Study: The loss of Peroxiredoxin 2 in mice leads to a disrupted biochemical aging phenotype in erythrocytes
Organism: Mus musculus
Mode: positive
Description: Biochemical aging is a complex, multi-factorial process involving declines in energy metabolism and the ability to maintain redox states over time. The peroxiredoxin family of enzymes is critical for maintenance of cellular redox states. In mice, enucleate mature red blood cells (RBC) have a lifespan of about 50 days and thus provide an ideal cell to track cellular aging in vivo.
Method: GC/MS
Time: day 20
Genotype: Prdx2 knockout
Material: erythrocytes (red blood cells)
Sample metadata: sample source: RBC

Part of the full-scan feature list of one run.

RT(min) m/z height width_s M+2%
14.72 99.1 4.2e5 2 -
14.72 112.2 4.1e5 2 -
14.72 190.2 3.7e5 2 -
14.72 152.2 3.5e5 2 -
14.72 179.2 6.4e5 2 -
14.72 220.3 4.1e5 2 -
14.72 368.4 6.4e6 1 7
14.72 233.2 1.1e6 2 18
14.72 367.3 9.8e5 1 -
14.72 142.2 7.5e5 1 -
14.72 260.3 7.1e5 2 -
14.72 80.1 5.9e5 3 -
14.72 218.3 5.3e5 2 -
14.72 228.3 4.7e5 2 -
14.72 202.3 4.3e5 1 -
14.72 216.3 4.3e5 1 -
14.72 457.2 3.4e5 1 -
14.73 129.0 2.3e7 1 -
14.73 73.0 1.5e7 1 -
14.73 329.4 1.4e7 1 4
14.73 75.0 8.2e6 1 -
14.73 95.1 7.3e6 1 23
14.73 121.1 6.8e6 1 -
14.73 353.3 6.7e6 1 4
14.73 119.1 6.7e6 1 -
14.73 57.1 6.2e6 1 6
14.73 107.1 6.1e6 1 -
14.73 81.1 5.5e6 1 -
14.73 55.1 5.5e6 1 -
14.73 145.2 5.4e6 1 -
14.73 69.1 4.9e6 1 -
14.73 105.1 4.3e6 1 -
14.73 109.1 4.2e6 1 -
14.73 71.1 4.1e6 1 -
14.73 328.4 4.0e6 1 -
14.73 93.1 4.0e6 1 -
14.73 120.2 4.0e6 1 -
14.73 133.1 3.9e6 1 -
14.73 147.2 3.7e6 1 -
14.73 213.2 3.5e6 1 -
14.73 159.2 3.5e6 1 -
14.73 247.3 3.4e6 1 6
14.73 91.1 3.3e6 1 -
14.73 255.3 3.2e6 1 8
14.73 79.1 3.2e6 1 -
14.73 67.1 3.1e6 1 -
14.73 135.2 3.0e6 1 -
14.73 161.2 3.0e6 1 -
14.73 143.1 2.9e6 1 -
14.73 458.4 2.6e6 1 9
14.73 83.1 2.5e6 1 -
14.73 160.2 2.3e6 1 -
14.73 123.1 2.3e6 2 -
14.73 117.1 2.2e6 1 -
14.73 146.2 2.1e6 2 -
14.73 327.4 2.0e6 1 -
14.73 163.2 2.0e6 2 -
14.73 149.2 2.0e6 2 -
14.73 173.2 1.9e6 1 -
14.73 203.3 1.8e6 1 -
14.73 128.0 1.8e6 2 -
14.73 443.4 1.6e6 1 3
14.73 275.3 1.6e6 2 7
14.73 175.2 1.6e6 1 -
14.73 157.1 1.6e6 1 -
14.73 144.2 1.6e6 1 -
14.73 132.2 1.6e6 2 -
14.73 108.2 1.5e6 2 -
14.73 106.2 1.5e6 1 -
14.73 199.2 1.5e6 1 -
14.73 217.3 1.4e6 1 -
14.73 111.2 1.4e6 2 -
14.73 118.1 1.4e6 1 -
14.73 215.3 1.4e6 1 -
14.73 94.1 1.3e6 2 -
14.73 189.2 1.3e6 1 -
14.73 219.2 1.3e6 2 -
14.73 326.4 1.2e6 1 -
14.73 185.2 1.2e6 1 -
14.73 122.2 1.2e6 2 -
14.73 158.2 1.2e6 1 -
14.73 92.2 1.2e6 2 -
14.73 77.1 1.1e6 1 -
14.73 134.2 1.1e6 2 -
14.73 148.2 1.1e6 2 -
14.73 177.2 1.1e6 1 -
14.73 214.3 1.1e6 1 -
14.73 193.2 1.1e6 2 -
14.73 137.2 1.1e6 2 -
14.73 171.1 1.1e6 1 -
14.73 115.1 1.1e6 1 -
14.73 116.2 1.1e6 1 -
14.73 205.3 1.0e6 2 -
14.73 162.2 1.0e6 1 -
14.73 155.2 9.5e5 2 -
14.73 301.3 9.3e5 1 -
14.73 259.3 9.2e5 1 -
14.73 187.2 9.1e5 1 -
14.73 201.3 9.1e5 1 -
14.73 274.4 8.8e5 2 -
